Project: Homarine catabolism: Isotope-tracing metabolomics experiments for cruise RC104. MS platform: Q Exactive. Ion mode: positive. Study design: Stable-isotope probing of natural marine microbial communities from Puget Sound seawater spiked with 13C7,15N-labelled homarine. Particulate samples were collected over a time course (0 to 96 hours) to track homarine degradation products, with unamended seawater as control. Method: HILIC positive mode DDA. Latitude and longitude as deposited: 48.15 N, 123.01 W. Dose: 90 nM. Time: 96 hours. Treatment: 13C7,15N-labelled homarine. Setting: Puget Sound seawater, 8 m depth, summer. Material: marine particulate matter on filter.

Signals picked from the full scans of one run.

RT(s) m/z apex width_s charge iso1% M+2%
1307 197.0167 8.7e3 13 - - -
1308 121.9731 9.1e3 57 - - -
1308 116.0819 8.1e3 17 - - -
1309 119.0397 5.6e4 78 - - -
1309 307.9558 1.3e4 160 - - -
1311 165.0637 4.0e4 24 - - -
1311 198.0091 3.5e4 23 - - -
1314 102.0133 9.6e3 45 - - -
1315 268.9768 9.3e3 57 - - -
1315 495.8826 8.2e3 60 - - -
1315 168.0500 7.9e3 23 - - -
1319 238.9878 2.5e4 269 - - -
1319 131.0815 8.4e3 147 - - -
1321 261.9457 1.5e4 86 - - -
1321 203.9554 1.4e4 21 - - -
1322 165.0638 3.6e4 17 - - -
1324 286.9851 8.4e3 220 - - -
1325 142.0478 1.2e4 14 - - -
1326 125.1073 9.1e3 47 - - -
1328 273.9392 7.9e3 38 - - -
1331 118.0863 4.6e4 149 - - -
1331 97.0400 1.6e4 37 - - -
1331 172.1523 1.2e4 98 - - -
1331 112.0952 8.6e3 32 - - -
1332 198.1850 6.4e4 37 1 16 -
1332 253.9645 3.6e4 294 - - -
1332 334.0890 3.5e4 25 - - -
1332 216.0934 3.4e4 27 - - -
1332 112.0619 2.8e4 24 - - -
1332 236.0737 2.4e4 48 - - -
1332 96.0448 2.3e4 24 - - -
1332 128.9535 1.9e4 218 - - -
1332 142.0037 1.4e4 45 - - -
1332 317.0776 1.0e4 23 - - -
1332 228.1049 9.5e3 23 - - -
1332 498.9495 8.0e3 38 - - -
1334 77.0391 1.9e4 7 - - -
1334 117.1023 1.1e4 41 - - -
1334 187.1261 9.7e3 58 - - -
1334 198.0007 9.0e3 99 - - -
1334 101.0793 8.9e3 18 - - -
1334 214.1469 8.8e3 24 - - -
1334 109.1014 8.7e3 142 - - -
1335 142.0478 1.5e4 8 - - -
1335 123.0552 1.2e4 17 - - -
1335 87.0558 1.0e4 39 - - -
1335 375.1156 1.0e4 37 - - -
1335 232.1130 9.7e3 59 - - -
1335 260.9117 8.3e3 40 - - -
1335 179.0102 8.3e3 31 - - -
1335 409.9836 8.0e3 18 - - -
1336 142.1225 8.3e3 30 - - -
1336 226.1799 8.1e3 55 - - -
1336 179.0537 8.0e3 18 - - -
1336 115.0601 7.8e3 8 - - -
1338 73.0847 1.7e4 78 - - -
1338 186.1851 1.3e4 21 - - -
1338 320.1089 1.3e4 14 - - -
1338 89.0601 1.2e4 41 - - -
1338 269.9736 9.8e3 84 - - -
1338 319.1142 9.8e3 11 - - -
1338 111.5410 9.0e3 76 - - -
1338 150.0265 8.2e3 83 - - -
1339 221.0231 3.6e4 349 - - -
1339 239.9846 2.8e4 278 - - -
1339 240.9853 8.9e3 18 - - -
1341 142.0476 1.2e4 7 - - -
1341 153.0504 1.0e4 79 - - -
1341 122.9696 9.7e3 6 - - -
1342 244.9342 8.8e3 47 - - -
1342 234.1150 8.4e3 14 - - -
1343 127.0727 2.8e4 97 - - -
1343 223.0963 2.2e4 215 - - -
1343 161.1071 8.5e3 27 - - -
1343 241.9985 8.5e3 10 - - -
1345 198.0089 3.4e4 13 - - -
1345 418.9514 7.9e3 40 - - -
1346 339.2637 6.6e4 468 - - -
1346 156.9839 2.0e4 11 - - -
1346 453.9735 1.1e4 282 - - -
1346 122.9695 8.3e3 28 - - -
1348 95.0607 2.3e4 133 - - -
1348 184.0748 1.8e4 21 - - -
1348 108.0558 8.0e3 20 - - -
1351 186.9438 1.7e4 160 - - -
1351 362.9268 9.6e3 168 - - -
1352 142.0478 1.2e4 14 - - -
1352 106.0378 7.9e3 31 - - -
1353 194.0844 4.8e4 162 - - -
1353 156.9824 2.6e4 52 - - -
1353 128.0706 1.0e4 120 - - -
1355 77.0391 1.4e4 21 - - -
1355 145.0275 8.5e3 24 - - -
1355 115.5572 8.1e3 14 - - -
1356 119.0396 5.0e4 20 - - -
1356 254.9653 1.1e4 149 - - -
1356 167.0612 9.8e3 68 - - -
1356 83.0393 8.1e3 27 - - -
1358 103.5512 8.3e3 15 - - -
1358 234.1333 7.7e3 59 - - -
1359 268.9768 8.7e3 25 - - -
1360 105.0742 9.3e3 31 - - -
1360 197.0167 9.3e3 23 - - -
1360 144.0428 8.8e3 41 - - -
1363 123.0489 1.9e4 13 - - -
1363 172.1159 9.6e3 25 - - -
1365 119.0396 5.9e4 9 - - -
1366 142.0478 2.0e4 27 - - -
1366 222.9522 1.1e4 27 - - -
1366 135.1015 1.0e4 185 - - -
1367 165.0638 4.0e4 47 - - -
1369 76.0399 8.6e3 7 - - -
1370 110.0602 9.2e3 95 - - -
1370 243.0161 8.6e3 21 - - -
1372 438.9973 8.9e3 11 - - -
1373 123.3940 1.3e4 21 - - -
1373 434.9289 1.2e4 90 - - -
1375 183.0324 8.0e3 61 - - -
1376 83.0392 1.0e4 11 - - -
1376 104.0494 8.9e3 8 - - -
1376 125.1073 7.8e3 14 - - -
1377 156.9824 3.8e4 16 - - -
1377 88.0955 2.4e4 340 - - -
1377 186.9607 1.8e4 73 - - -
1377 253.9520 1.2e4 21 - - -
1377 329.9638 9.4e3 28 - - -
1379 437.9960 1.8e4 84 - - -
1379 185.0258 1.4e4 13 - - -
1380 523.8950 1.1e4 56 - - -
1380 524.8959 9.5e3 20 - - -
1382 279.0009 1.0e4 51 - - -
1383 165.0637 4.0e4 6 - - -
1383 161.0499 1.6e4 28 - - -
1383 186.0164 7.8e3 11 - - -
1385 166.0732 9.2e3 35 - - -
1386 247.9828 3.4e4 70 - - -
1386 271.0077 2.2e4 63 - - -
1386 286.9851 1.2e4 60 - - -
1386 142.0016 1.2e4 46 - - -
1386 273.9393 9.3e3 35 - - -
1386 154.0048 8.5e3 14 - - -
1387 201.0298 1.4e4 67 - - -
1387 361.9187 1.3e4 66 - - -
1387 242.0194 1.2e4 57 - - -
1387 502.9140 7.9e3 38 - - -
1389 397.9704 1.1e4 94 - - -
1389 439.9937 9.5e3 22 - - -
1390 73.5323 3.7e4 31 - - -
1390 165.0638 3.6e4 8 - - -
1390 512.8944 1.5e4 70 - - -
1390 497.9178 1.1e4 28 - - -
1390 498.9497 9.9e3 34 - - -
1390 438.9972 9.6e3 14 - - -
1390 327.9433 9.4e3 11 - - -
1390 127.0866 9.3e3 20 - - -
1390 268.9767 8.7e3 10 - - -
1390 324.9674 8.5e3 24 - - -
1391 284.9876 6.2e4 108 1 15 -
1391 203.9931 2.7e4 62 - - -
1391 182.0338 1.8e4 69 - - -
1391 498.9141 1.6e4 39 - - -
1391 331.0103 1.2e4 46 - - -
1391 274.9976 1.2e4 47 - - -
1391 123.0151 1.1e4 38 - - -
1391 252.1437 8.7e3 15 - - -
1391 74.0327 8.6e3 11 - - -
1393 240.9979 6.0e4 279 - - -
1393 396.9695 2.9e4 66 - - -
1393 140.0148 2.4e4 116 - - -
1393 242.9955 1.3e4 67 - - -
1393 319.1141 1.1e4 24 - - -
1393 542.9396 1.0e4 22 - - -
1393 414.9443 9.1e3 13 - - -
1394 119.0397 8.0e4 8 - - -
1394 101.9845 5.2e4 78 - - -
1394 240.0217 3.8e4 48 - - -
1394 200.0420 3.5e4 73 - - -
1394 496.9168 2.4e4 61 - - -
1394 122.6880 1.6e4 25 - - -
1394 123.3940 1.5e4 19 - - -
1394 201.0010 1.4e4 51 - - -
1394 102.0133 1.4e4 38 - - -
1394 175.9898 1.3e4 65 - - -
1394 257.9618 1.2e4 20 - - -
1396 140.0041 4.9e4 66 1 18 30
1396 201.0388 4.1e4 61 - - -
1396 241.0186 4.0e4 69 - - -
1396 140.0667 3.2e4 65 - - -
1396 412.9469 1.8e4 94 - - -
1396 229.9496 1.5e4 46 - - -
1396 158.9859 8.5e3 25 - - -
1396 222.0237 8.0e3 8 - - -
1397 269.0101 6.6e4 101 1 26 -
1397 314.9973 5.8e4 81 - - -
1397 77.0392 2.2e4 25 - - -
1397 256.9754 1.5e4 40 - - -
1397 192.9538 1.2e4 49 - - -
1397 558.9170 1.1e4 74 - - -
1397 241.9985 1.1e4 34 - - -
1397 123.0653 1.1e4 38 - - -
